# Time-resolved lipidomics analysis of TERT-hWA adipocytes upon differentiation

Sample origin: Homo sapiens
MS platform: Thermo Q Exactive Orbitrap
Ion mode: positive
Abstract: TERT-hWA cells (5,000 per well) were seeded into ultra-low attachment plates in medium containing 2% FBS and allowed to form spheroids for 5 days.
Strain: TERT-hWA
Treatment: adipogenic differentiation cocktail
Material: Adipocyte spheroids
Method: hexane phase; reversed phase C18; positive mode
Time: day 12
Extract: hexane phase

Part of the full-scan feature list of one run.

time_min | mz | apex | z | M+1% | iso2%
9.58 | 292.8638 | 2.9e4 | - | - | -
9.58 | 497.2590 | 2.8e4 | - | - | -
9.62 | 304.3004 | 3.2e4 | - | - | -
9.62 | 286.2745 | 3.0e4 | - | - | -
9.62 | 820.7779 | 2.8e4 | - | - | -
9.62 | 268.1547 | 2.3e4 | - | - | -
9.62 | 364.3062 | 2.2e4 | - | - | -
9.66 | 351.0998 | 1.2e5 | - | - | -
9.66 | 585.4498 | 4.1e4 | - | - | -
9.66 | 282.8353 | 3.0e4 | - | - | -
9.66 | 433.3656 | 2.4e4 | - | - | -
9.66 | 295.1521 | 2.1e4 | - | - | -
9.71 | 269.0747 | 4.6e4 | - | - | -
9.71 | 303.2899 | 3.0e4 | - | - | -
9.71 | 265.1429 | 2.5e4 | - | - | -
9.75 | 281.1735 | 5.4e4 | - | - | -
9.75 | 383.3315 | 3.7e4 | - | - | -
9.75 | 385.1541 | 2.6e4 | - | - | -
9.80 | 539.4083 | 1.7e5 | 1 | 49 | -
9.80 | 518.4295 | 5.9e4 | - | - | -
9.80 | 468.8905 | 2.9e4 | - | - | -
9.84 | 385.3471 | 1.3e5 | - | - | -
9.84 | 317.1154 | 9.7e4 | - | - | -
9.84 | 261.1102 | 5.3e4 | - | - | -
9.84 | 611.4660 | 5.1e4 | - | - | -
9.84 | 267.1208 | 3.5e4 | - | - | -
9.84 | 399.1787 | 3.1e4 | - | - | -
9.84 | 541.4513 | 2.9e4 | - | - | -
9.84 | 375.0669 | 2.7e4 | - | - | -
9.84 | 282.2283 | 2.7e4 | - | - | -
9.84 | 311.1470 | 2.7e4 | - | - | -
9.84 | 480.1588 | 2.6e4 | - | - | -
9.89 | 562.4842 | 1.3e5 | 1 | 42 | -
9.89 | 280.1757 | 3.2e4 | - | - | -
9.89 | 335.1751 | 2.7e4 | - | - | -
9.93 | 580.4948 | 6.3e4 | - | - | -
9.93 | 460.4733 | 6.3e4 | - | - | -
9.93 | 651.8676 | 4.3e4 | - | - | -
9.93 | 703.5479 | 4.1e4 | - | - | -
9.93 | 332.2067 | 3.7e4 | - | - | -
9.93 | 319.2846 | 2.6e4 | - | - | -
9.93 | 440.8700 | 2.5e4 | - | - | -
9.93 | 266.1391 | 2.3e4 | - | - | -
9.98 | 517.4263 | 1.7e5 | - | - | -
9.98 | 596.4896 | 1.2e5 | 1 | 40 | -
9.98 | 692.4815 | 1.0e5 | - | - | -
9.98 | 601.4446 | 9.4e4 | 1 | 37 | -
9.98 | 647.4235 | 7.7e4 | 1 | 48 | -
9.98 | 624.5210 | 6.1e4 | - | - | -
9.98 | 555.3823 | 4.4e4 | - | - | -
9.98 | 360.3630 | 3.9e4 | - | - | -
9.98 | 352.2485 | 3.3e4 | - | - | -
9.98 | 338.3421 | 3.0e4 | - | - | -
9.98 | 368.2651 | 2.5e4 | - | - | -
9.98 | 472.4370 | 2.4e4 | - | - | -
10.02 | 1070.6521 | 2.5e5 | 1 | 79 | -
10.02 | 998.2904 | 2.3e5 | 1 | 96 | 89
10.02 | 513.3010 | 1.6e5 | - | - | -
10.02 | 1047.5764 | 1.4e5 | 1 | 84 | -
10.02 | 558.3588 | 1.3e5 | - | - | -
10.02 | 661.4809 | 8.1e4 | - | - | -
10.02 | 288.9557 | 4.0e4 | - | - | -
10.02 | 261.2428 | 4.0e4 | - | - | -
10.02 | 373.0701 | 3.4e4 | - | - | -
10.02 | 256.8509 | 3.1e4 | - | - | -
10.02 | 257.1000 | 3.1e4 | - | - | -
10.02 | 274.1648 | 3.0e4 | - | - | -
10.02 | 563.3706 | 2.6e4 | - | - | -
10.07 | 641.8385 | 5.0e4 | - | - | -
10.07 | 709.5820 | 4.0e4 | - | - | -
10.07 | 682.5635 | 3.9e4 | - | - | -
10.07 | 520.4392 | 3.3e4 | - | - | -
10.07 | 688.5219 | 3.2e4 | - | - | -
10.07 | 400.2337 | 2.9e4 | - | - | -
10.07 | 313.2359 | 2.8e4 | - | - | -
10.07 | 365.3462 | 2.4e4 | - | - | -
10.11 | 713.5339 | 9.4e4 | 1 | 44 | -
10.11 | 331.2025 | 6.2e4 | - | - | -
10.16 | 808.5523 | 1.6e5 | 1 | 62 | -
10.16 | 836.5837 | 9.4e4 | 1 | 65 | -
10.16 | 569.4001 | 6.6e4 | - | - | -
10.16 | 425.2155 | 5.9e4 | - | - | -
10.16 | 391.1078 | 3.1e4 | - | - | -
10.16 | 468.8909 | 3.0e4 | - | - | -
10.20 | 335.1257 | 2.9e5 | - | - | -
10.20 | 554.5631 | 2.1e5 | 1 | 39 | -
10.20 | 531.4869 | 2.0e5 | 1 | 37 | -
10.20 | 307.8572 | 2.8e4 | - | - | -
10.24 | 588.4059 | 2.7e5 | 1 | 46 | -
10.24 | 786.5387 | 3.8e4 | - | - | -
10.24 | 286.2017 | 3.5e4 | - | - | -
10.24 | 687.5189 | 3.5e4 | - | - | -
10.24 | 366.2644 | 3.1e4 | - | - | -
10.24 | 820.7786 | 2.8e4 | - | - | -
10.29 | 553.4238 | 3.0e5 | 1 | 37 | -
10.29 | 736.6095 | 7.8e4 | 1 | 47 | -
10.29 | 573.8506 | 5.9e4 | - | - | -
10.29 | 271.1156 | 4.6e4 | - | - | -
10.29 | 752.7917 | 4.5e4 | - | - | -
10.29 | 673.5026 | 4.3e4 | - | - | -
10.29 | 299.1470 | 4.0e4 | - | - | -
10.29 | 319.2247 | 3.7e4 | - | - | -
10.29 | 283.1512 | 3.5e4 | - | - | -
10.29 | 422.2907 | 3.3e4 | - | - | -
10.29 | 760.5223 | 3.2e4 | - | - | -
10.29 | 349.0606 | 3.0e4 | - | - | -
10.29 | 400.9035 | 3.0e4 | - | - | -
10.29 | 285.1314 | 3.0e4 | - | - | -
10.29 | 765.4782 | 2.9e4 | - | - | -
10.33 | 393.3156 | 3.5e5 | 1 | 36 | -
10.33 | 576.4997 | 2.5e5 | 1 | 39 | -
10.33 | 635.4449 | 9.6e4 | - | - | -
10.33 | 337.2528 | 9.0e4 | - | - | -
10.33 | 714.5836 | 7.2e4 | - | - | -
10.33 | 686.5522 | 6.4e4 | - | - | -
10.33 | 519.4398 | 6.2e4 | - | - | -
10.33 | 257.1363 | 5.4e4 | - | - | -
10.33 | 589.3896 | 4.4e4 | - | - | -
10.33 | 514.4841 | 3.9e4 | - | - | -
10.33 | 332.9160 | 3.7e4 | - | - | -
10.33 | 352.2335 | 3.7e4 | - | - | -
10.33 | 267.1207 | 3.4e4 | - | - | -
10.33 | 288.2537 | 3.1e4 | - | - | -
10.38 | 497.3975 | 3.3e5 | 1 | 32 | -
10.38 | 369.3521 | 2.8e5 | - | - | -
10.38 | 492.4422 | 2.7e5 | 1 | 39 | -
10.38 | 490.4266 | 1.5e5 | 1 | 33 | -
10.38 | 518.4578 | 1.1e5 | - | - | -
10.38 | 696.5779 | 6.6e4 | - | - | -
10.38 | 309.2040 | 6.5e4 | - | - | -
10.38 | 562.5414 | 4.9e4 | - | - | -
10.38 | 428.1995 | 4.6e4 | - | - | -
10.38 | 813.5077 | 3.9e4 | - | - | -
10.38 | 542.5152 | 3.9e4 | - | - | -
10.38 | 906.8266 | 2.6e4 | - | - | -
10.42 | 637.4819 | 1.7e5 | - | - | -
10.42 | 632.5259 | 1.7e5 | - | - | -
10.42 | 717.4518 | 1.0e5 | - | - | -
10.42 | 520.4738 | 7.6e4 | - | - | -
10.42 | 414.3133 | 4.8e4 | - | - | -
10.42 | 363.9302 | 4.5e4 | - | - | -
10.42 | 295.2268 | 3.9e4 | - | - | -
10.42 | 631.8097 | 3.8e4 | - | - | -
10.47 | 383.2047 | 2.4e5 | 1 | 19 | -
10.47 | 590.5146 | 7.7e4 | - | - | -
10.47 | 545.4584 | 5.6e4 | - | - | -
10.47 | 528.4990 | 5.5e4 | - | - | -
10.47 | 560.4229 | 4.3e4 | - | - | -
10.47 | 702.5373 | 4.3e4 | - | - | -
10.51 | 577.4236 | 3.6e5 | - | - | -
10.51 | 311.2576 | 3.4e5 | - | - | -
10.51 | 547.4722 | 2.6e5 | 1 | 37 | -
10.51 | 521.4567 | 8.0e4 | - | - | -
10.51 | 533.4540 | 6.7e4 | - | - | -
10.51 | 285.2424 | 5.9e4 | - | - | -
10.51 | 556.5304 | 5.2e4 | - | - | -
10.51 | 276.2174 | 3.0e4 | - | - | -
10.56 | 774.2525 | 3.4e5 | 1 | 75 | 58
10.56 | 580.4945 | 1.7e5 | - | - | -
10.56 | 585.4489 | 1.4e5 | 1 | 33 | -
10.56 | 604.3817 | 1.3e5 | - | - | -
10.56 | 780.6347 | 7.8e4 | - | - | -
10.56 | 301.1622 | 3.2e4 | - | - | -
10.60 | 271.2271 | 5.4e4 | - | - | -
10.65 | 607.3882 | 3.5e5 | - | - | -
10.65 | 819.5310 | 2.4e5 | - | - | -
10.65 | 743.3924 | 2.1e5 | - | - | -
10.65 | 821.4110 | 2.0e5 | 1 | 62 | -
10.65 | 796.5264 | 2.0e5 | - | - | -
10.65 | 796.5632 | 1.9e5 | 1 | 61 | -
10.65 | 777.5690 | 1.8e5 | - | - | -
10.65 | 784.5258 | 1.6e5 | 1 | 68 | -
10.65 | 957.3832 | 9.8e4 | - | - | -
10.65 | 974.8098 | 8.2e4 | - | - | -
10.65 | 255.1956 | 7.6e4 | - | - | -
10.65 | 281.1655 | 6.4e4 | - | - | -
10.65 | 388.2546 | 5.8e4 | - | - | -
10.65 | 647.4179 | 5.3e4 | - | - | -
10.69 | 745.4921 | 3.3e5 | 1 | 46 | -
10.69 | 708.5631 | 2.6e5 | 1 | 53 | -
10.69 | 708.5947 | 1.4e5 | - | - | -
10.69 | 707.4928 | 1.1e5 | - | - | -
10.69 | 708.4285 | 1.1e5 | - | - | -
10.69 | 749.5390 | 1.0e5 | - | - | -
10.69 | 551.3105 | 1.0e5 | - | - | -
10.69 | 470.8126 | 7.9e4 | - | - | -
10.69 | 552.3066 | 7.6e4 | - | - | -
10.69 | 604.7907 | 7.0e4 | - | - | -
10.69 | 304.3002 | 6.2e4 | - | - | -
10.69 | 877.5681 | 5.6e4 | - | - | -
10.69 | 346.0098 | 5.6e4 | - | - | -
10.69 | 514.8764 | 4.9e4 | - | - | -
10.69 | 251.1639 | 4.9e4 | - | - | -
10.69 | 356.3891 | 4.9e4 | - | - | -
10.69 | 252.9975 | 4.8e4 | - | - | -
10.69 | 271.1526 | 4.6e4 | - | - | -
10.74 | 627.4784 | 3.4e5 | 1 | 43 | -
10.74 | 721.5080 | 1.5e5 | - | - | -
10.74 | 685.4845 | 9.8e4 | - | - | -
10.74 | 835.5236 | 7.0e4 | - | - | -
